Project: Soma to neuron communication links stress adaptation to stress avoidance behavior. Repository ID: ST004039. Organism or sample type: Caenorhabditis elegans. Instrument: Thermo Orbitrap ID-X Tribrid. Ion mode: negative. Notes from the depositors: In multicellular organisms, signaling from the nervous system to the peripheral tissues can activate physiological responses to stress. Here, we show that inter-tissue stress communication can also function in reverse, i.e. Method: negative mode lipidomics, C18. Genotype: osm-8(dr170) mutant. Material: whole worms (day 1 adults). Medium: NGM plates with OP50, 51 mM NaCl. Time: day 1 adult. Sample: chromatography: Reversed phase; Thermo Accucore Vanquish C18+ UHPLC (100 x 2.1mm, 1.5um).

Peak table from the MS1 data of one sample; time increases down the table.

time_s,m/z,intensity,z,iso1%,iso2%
508,593.317,3.4e4,-,-,-
510,762.528,1.4e5,1,53,-
510,733.481,9.6e4,-,-,-
510,891.551,7.6e4,-,-,-
510,1052.581,5.7e4,-,-,-
510,280.236,4.8e4,-,-,-
510,549.328,4.4e4,-,-,-
510,477.197,4.3e4,-,-,-
510,605.318,4.3e4,-,-,-
511,758.533,1.3e5,1,50,-
511,313.078,9.0e4,-,-,-
511,415.306,4.5e4,-,-,-
511,551.307,4.5e4,-,-,-
511,353.306,3.6e4,-,-,-
511,284.122,3.5e4,-,-,-
513,883.531,1.5e5,-,-,-
513,795.517,1.3e5,-,-,-
513,314.010,5.7e4,-,-,-
513,357.264,3.9e4,-,-,-
513,332.179,3.5e4,-,-,-
513,557.296,3.4e4,-,-,-
514,921.565,5.6e4,-,-,-
514,503.213,4.1e4,-,-,-
514,797.518,4.0e4,-,-,-
516,648.445,2.0e5,1,38,-
516,770.497,4.9e4,-,-,-
516,499.254,4.8e4,-,-,-
516,445.171,3.9e4,-,-,-
516,436.182,3.5e4,-,-,-
517,722.476,2.4e5,1,46,-
517,672.460,1.2e5,-,-,-
517,977.536,7.6e4,-,-,-
517,716.487,6.7e4,-,-,-
517,882.547,6.3e4,-,-,-
519,796.516,8.5e4,-,-,-
519,778.502,6.9e4,-,-,-
519,631.436,5.4e4,-,-,-
519,754.502,4.1e4,-,-,-
520,812.544,1.6e5,1,54,-
520,839.440,1.2e5,1,64,-
520,719.486,8.8e4,1,54,-
522,781.502,6.9e4,-,-,-
522,478.237,4.0e4,-,-,-
523,710.476,1.3e5,1,40,-
523,920.562,9.7e4,-,-,-
523,870.546,4.5e4,-,-,-
525,367.358,7.6e4,-,-,-
525,491.213,5.5e4,-,-,-
525,520.284,4.0e4,-,-,-
526,605.318,4.6e4,-,-,-
526,270.252,4.3e4,-,-,-
526,547.239,4.2e4,-,-,-
526,471.296,3.8e4,-,-,-
526,416.021,3.8e4,-,-,-
526,483.369,3.5e4,-,-,-
528,859.533,2.3e5,-,-,-
528,1014.565,5.8e4,-,-,-
528,499.327,4.9e4,-,-,-
528,513.270,4.7e4,-,-,-
528,401.290,3.5e4,-,-,-
530,577.233,2.2e5,1,44,-
530,637.254,2.0e5,1,43,-
530,946.577,1.0e5,1,62,-
530,427.270,4.5e4,-,-,-
530,742.501,4.3e4,-,-,-
530,420.232,4.3e4,-,-,-
530,357.264,4.3e4,-,-,-
530,467.374,4.1e4,-,-,-
530,367.176,4.1e4,-,-,-
530,402.221,3.9e4,-,-,-
530,545.333,3.8e4,-,-,-
530,253.181,3.7e4,-,-,-
530,469.317,3.6e4,-,-,-
530,559.348,3.6e4,-,-,-
530,388.169,3.5e4,-,-,-
531,745.502,1.6e5,1,51,-
531,479.374,1.1e5,1,40,-
531,836.544,8.5e4,-,-,-
531,267.160,6.3e4,-,-,-
531,645.295,5.5e4,-,-,-
531,369.228,4.6e4,-,-,-
531,397.296,4.5e4,-,-,-
531,362.190,4.5e4,-,-,-
531,446.247,4.2e4,-,-,-
531,557.296,4.2e4,-,-,-
531,593.317,4.2e4,-,-,-
531,603.338,4.2e4,-,-,-
531,397.259,4.1e4,-,-,-
531,565.286,4.1e4,-,-,-
531,309.280,4.0e4,-,-,-
531,289.998,3.9e4,-,-,-
531,489.306,3.8e4,-,-,-
531,477.197,3.6e4,-,-,-
531,432.195,3.5e4,-,-,-
531,485.312,3.5e4,-,-,-
531,309.134,3.5e4,-,-,-
533,853.534,9.5e4,1,56,-
533,491.286,8.3e4,-,-,-
533,469.389,7.5e4,-,-,-
533,822.528,6.3e4,-,-,-
533,257.212,5.3e4,-,-,-
533,577.323,5.1e4,-,-,-
533,826.515,3.9e4,-,-,-
533,416.200,3.4e4,-,-,-
534,547.312,6.6e4,-,-,-
534,405.249,5.8e4,-,-,-
534,301.093,5.1e4,-,-,-
534,1015.568,4.3e4,-,-,-
534,289.993,4.2e4,-,-,-
534,474.242,4.1e4,-,-,-
536,760.549,1.5e5,1,44,-
536,437.202,4.2e4,-,-,-
536,415.160,3.9e4,-,-,-
537,429.322,4.0e4,-,-,-
537,479.213,3.6e4,-,-,-
539,876.574,1.0e5,1,63,-
539,870.546,4.8e4,-,-,-
539,744.554,4.7e4,-,-,-
539,416.022,4.5e4,-,-,-
540,795.517,1.5e5,1,63,-
540,305.023,6.3e4,-,-,-
542,784.513,9.0e4,-,-,-
542,299.006,5.0e4,-,-,-
543,746.497,1.1e5,1,45,-
543,317.977,4.8e4,-,-,-
545,660.460,1.7e5,1,42,-
546,737.495,5.1e4,-,-,-
546,758.533,4.8e4,-,-,-
546,780.517,4.5e4,-,-,-
546,840.566,4.2e4,-,-,-
546,281.176,3.5e4,-,-,-
546,397.295,3.5e4,-,-,-
548,748.490,1.5e5,-,-,-
548,408.348,9.7e4,-,-,-
548,909.566,5.4e4,-,-,-
548,459.187,4.4e4,-,-,-
549,698.476,1.5e5,1,44,-
549,910.565,8.9e4,-,-,-
549,439.342,3.7e4,-,-,-
549,353.306,3.5e4,-,-,-
551,783.517,6.4e4,-,-,-
552,896.562,1.1e5,1,63,-
552,436.182,5.3e4,-,-,-
552,499.327,4.6e4,-,-,-
554,627.520,7.0e4,-,-,-
554,1047.538,6.8e4,-,-,-
554,773.520,5.2e4,-,-,-
554,454.192,4.2e4,-,-,-
554,470.187,3.9e4,-,-,-
554,448.227,3.8e4,-,-,-
554,510.219,3.8e4,-,-,-
555,768.517,1.5e5,1,37,-
555,710.476,1.1e5,-,-,-
559,733.502,9.4e4,-,-,-
559,547.239,3.7e4,-,-,-
560,736.491,1.9e5,1,50,-
560,645.497,9.1e4,-,-,-
560,637.254,6.5e4,-,-,-
560,337.236,6.0e4,-,-,-
560,742.537,4.6e4,-,-,-
560,587.307,4.2e4,-,-,-
560,436.227,3.5e4,-,-,-
562,822.528,6.2e4,-,-,-
562,972.593,6.0e4,-,-,-
562,870.546,4.4e4,-,-,-
562,474.242,3.7e4,-,-,-
562,425.363,3.7e4,-,-,-
563,853.578,8.0e4,-,-,-
563,479.213,4.5e4,-,-,-
563,478.273,4.4e4,-,-,-
563,499.291,4.3e4,-,-,-
565,908.562,1.3e5,1,46,-
565,762.507,9.4e4,-,-,-
565,292.192,6.0e4,-,-,-
565,395.316,4.6e4,-,-,-
565,523.275,4.3e4,-,-,-
565,435.187,4.3e4,-,-,-
565,253.181,4.1e4,-,-,-
565,605.354,3.9e4,-,-,-
565,744.554,3.8e4,-,-,-
566,555.384,1.9e5,1,45,-
566,920.562,1.0e5,-,-,-
566,742.502,9.7e4,-,-,-
566,834.528,8.2e4,-,-,-
566,396.348,6.9e4,-,-,-
566,829.568,6.1e4,-,-,-
566,323.150,4.9e4,-,-,-
566,348.174,3.7e4,-,-,-
568,745.502,2.3e5,1,47,-
568,693.473,6.2e4,-,-,-
568,519.317,5.7e4,-,-,-
568,513.270,5.3e4,-,-,-
568,551.307,4.6e4,-,-,-
568,575.270,4.1e4,-,-,-
568,302.132,4.1e4,-,-,-
568,297.097,4.0e4,-,-,-
569,399.238,1.2e5,-,-,-
569,478.237,5.2e4,-,-,-
569,485.348,4.8e4,-,-,-
569,483.332,4.8e4,-,-,-
569,545.333,4.4e4,-,-,-
569,433.171,3.9e4,-,-,-
569,381.191,3.6e4,-,-,-
571,485.457,1.6e5,-,-,-
571,867.549,1.3e5,1,43,-
571,529.265,8.5e4,-,-,-
571,591.302,6.6e4,-,-,-
571,559.276,6.3e4,-,-,-
571,455.301,5.4e4,-,-,-
571,477.197,5.2e4,-,-,-
571,840.531,5.2e4,1,75,-
571,810.528,4.9e4,-,-,-
571,467.374,4.9e4,-,-,-
571,344.179,4.6e4,-,-,-
571,416.200,4.6e4,-,-,-
571,483.369,4.5e4,-,-,-
571,273.978,4.1e4,-,-,-
571,288.117,4.1e4,-,-,-
571,633.348,4.0e4,-,-,-
571,471.296,3.9e4,-,-,-
571,469.317,3.9e4,-,-,-
571,455.374,3.7e4,-,-,-
571,382.340,3.6e4,-,-,-
572,401.218,2.0e5,1,23,-
572,503.286,1.2e5,-,-,-
572,533.260,1.0e5,-,-,-
572,385.259,9.3e4,-,-,-
572,397.332,7.8e4,-,-,-
572,851.562,6.6e4,-,-,-
572,457.317,6.1e4,-,-,-
572,300.153,5.6e4,-,-,-
572,353.306,5.1e4,-,-,-
572,321.192,5.0e4,-,-,-
572,409.295,5.0e4,-,-,-
572,381.300,4.9e4,-,-,-
572,399.311,4.4e4,-,-,-
572,587.307,4.0e4,-,-,-
572,433.280,4.0e4,-,-,-
572,503.322,3.9e4,-,-,-
572,392.200,3.5e4,-,-,-
572,367.176,3.5e4,-,-,-
574,815.563,2.3e5,1,27,-
574,686.475,1.5e5,1,37,-
574,535.276,1.2e5,-,-,-
574,1028.580,7.1e4,-,-,-
574,416.237,6.6e4,-,-,-
574,397.259,5.3e4,-,-,-
574,513.306,5.0e4,-,-,-
574,461.312,5.0e4,-,-,-
574,411.275,4.7e4,-,-,-
574,376.205,4.6e4,-,-,-
574,401.290,4.6e4,-,-,-
574,543.281,4.6e4,-,-,-
574,497.384,4.3e4,-,-,-
574,557.333,4.0e4,-,-,-
574,439.233,4.0e4,-,-,-
574,415.306,3.9e4,-,-,-
574,289.992,3.9e4,-,-,-
575,330.164,7.9e4,-,-,-
575,366.337,7.8e4,-,-,-
575,280.236,5.4e4,-,-,-
575,507.281,5.1e4,-,-,-
575,339.217,4.3e4,-,-,-
575,373.259,4.1e4,-,-,-
575,405.249,3.9e4,-,-,-
577,545.296,7.0e4,-,-,-
577,385.296,5.4e4,-,-,-
577,485.312,4.4e4,-,-,-
577,362.190,4.1e4,-,-,-
578,783.517,1.2e5,-,-,-
578,267.160,4.9e4,-,-,-
578,357.264,4.7e4,-,-,-
578,437.202,4.2e4,-,-,-
578,441.176,3.7e4,-,-,-
580,761.580,8.1e4,-,-,-
580,254.220,4.5e4,-,-,-
580,453.358,4.4e4,-,-,-
580,328.148,3.5e4,-,-,-
581,764.543,1.2e5,1,47,-
581,1484.095,8.9e4,-,-,-
581,455.337,5.6e4,-,-,-
581,420.232,5.3e4,-,-,-
581,327.108,5.2e4,-,-,-
581,257.240,5.0e4,-,-,-
581,389.254,4.2e4,-,-,-
581,296.267,3.5e4,-,-,-
583,795.517,2.0e5,1,49,-
583,884.562,1.0e5,1,43,-
583,381.373,6.9e4,-,-,-
583,904.551,5.3e4,-,-,-
583,369.228,5.2e4,-,-,-
583,448.226,4.3e4,-,-,-
584,934.577,1.1e5,1,49,-
584,332.179,4.7e4,-,-,-
584,258.143,4.3e4,-,-,-
584,446.247,3.7e4,-,-,-
584,474.286,3.6e4,-,-,-
587,1004.580,4.0e4,-,-,-
589,712.491,2.2e5,1,59,-
589,922.578,1.4e5,-,-,-
589,843.584,6.5e4,-,-,-
589,843.549,4.0e4,-,-,-
589,607.333,3.7e4,-,-,-
589,477.306,3.6e4,-,-,-
589,587.307,3.6e4,-,-,-
590,674.476,1.6e5,1,38,-
590,742.536,6.0e4,-,-,-
590,878.590,3.7e4,-,-,-
590,283.255,3.5e4,-,-,-
592,772.512,2.0e5,1,56,-
592,797.533,1.1e5,-,-,-
592,700.323,8.5e4,-,-,-
592,537.255,4.0e4,-,-,-
592,317.976,4.0e4,-,-,-
592,747.496,3.8e4,-,-,-
592,494.223,3.7e4,-,-,-
592,393.176,3.5e4,-,-,-
594,972.593,9.8e4,1,58,-
594,809.533,6.9e4,-,-,-
594,299.006,5.2e4,-,-,-
595,897.547,1.5e5,1,52,-
595,790.538,9.7e4,-,-,-
595,305.023,4.1e4,-,-,-
597,739.479,1.7e5,1,41,-
597,833.496,5.2e4,-,-,-
598,454.193,4.3e4,-,-,-
600,686.476,1.5e5,1,43,-
600,810.529,7.1e4,-,-,-
600,517.229,5.5e4,-,-,-
601,730.502,1.1e5,1,43,-
601,436.227,4.2e4,-,-,-
601,327.108,3.6e4,-,-,-
603,549.255,4.5e4,-,-,-
604,814.559,2.2e5,-,-,-
604,818.494,2.1e5,1,61,-
604,884.562,1.6e5,1,52,-
604,761.580,6.1e4,-,-,-
604,415.306,5.2e4,-,-,-
604,416.200,5.0e4,-,-,-
604,603.302,4.5e4,-,-,-
604,402.221,4.1e4,-,-,-
604,434.247,3.7e4,-,-,-
606,767.557,1.1e5,-,-,-
606,483.332,5.8e4,-,-,-
606,469.353,5.5e4,-,-,-
606,302.169,5.3e4,-,-,-
606,605.318,5.2e4,-,-,-
606,805.533,4.8e4,-,-,-
606,427.342,4.7e4,-,-,-
606,301.217,4.6e4,-,-,-
606,290.132,4.6e4,-,-,-
606,635.328,4.4e4,-,-,-
606,497.384,3.6e4,-,-,-
607,923.580,1.1e5,-,-,-
607,457.280,8.4e4,-,-,-
607,421.244,7.4e4,-,-,-
607,325.129,6.7e4,-,-,-
607,661.344,6.3e4,-,-,-
607,295.155,5.4e4,-,-,-
607,543.281,5.1e4,-,-,-
607,477.306,5.0e4,-,-,-
607,673.344,4.9e4,-,-,-
607,439.306,4.4e4,-,-,-
607,367.176,4.4e4,-,-,-
607,353.306,4.3e4,-,-,-
607,284.122,4.1e4,-,-,-
607,420.195,3.6e4,-,-,-
609,667.332,1.9e5,1,41,-
609,699.321,1.4e5,-,-,-
609,589.323,1.1e5,-,-,-
609,745.402,8.4e4,1,54,-
609,383.207,8.4e4,-,-,-
609,390.185,6.9e4,-,-,-
609,926.513,6.3e4,-,-,-
609,485.239,6.2e4,-,-,-
609,707.365,5.9e4,-,-,-
609,631.333,5.3e4,-,-,-
609,499.327,5.3e4,-,-,-
609,577.323,5.3e4,-,-,-
609,261.171,5.0e4,-,-,-
609,397.259,4.8e4,-,-,-
609,559.348,4.8e4,-,-,-
609,587.270,4.2e4,-,-,-
609,416.022,3.9e4,-,-,-
609,409.296,3.9e4,-,-,-
609,455.301,3.8e4,-,-,-
609,474.242,3.5e4,-,-,-
610,731.386,1.5e5,1,43,-
610,621.304,1.5e5,1,37,40
610,585.360,1.1e5,-,-,-
610,585.297,9.0e4,-,-,-
610,591.338,7.1e4,-,-,-
610,258.106,6.7e4,-,-,-
610,692.323,6.7e4,-,-,-
610,483.369,6.1e4,-,-,-
610,397.296,5.3e4,-,-,-
610,569.297,4.9e4,-,-,-
610,478.237,4.5e4,-,-,-
610,302.132,3.9e4,-,-,-
612,835.532,6.6e4,-,-,-
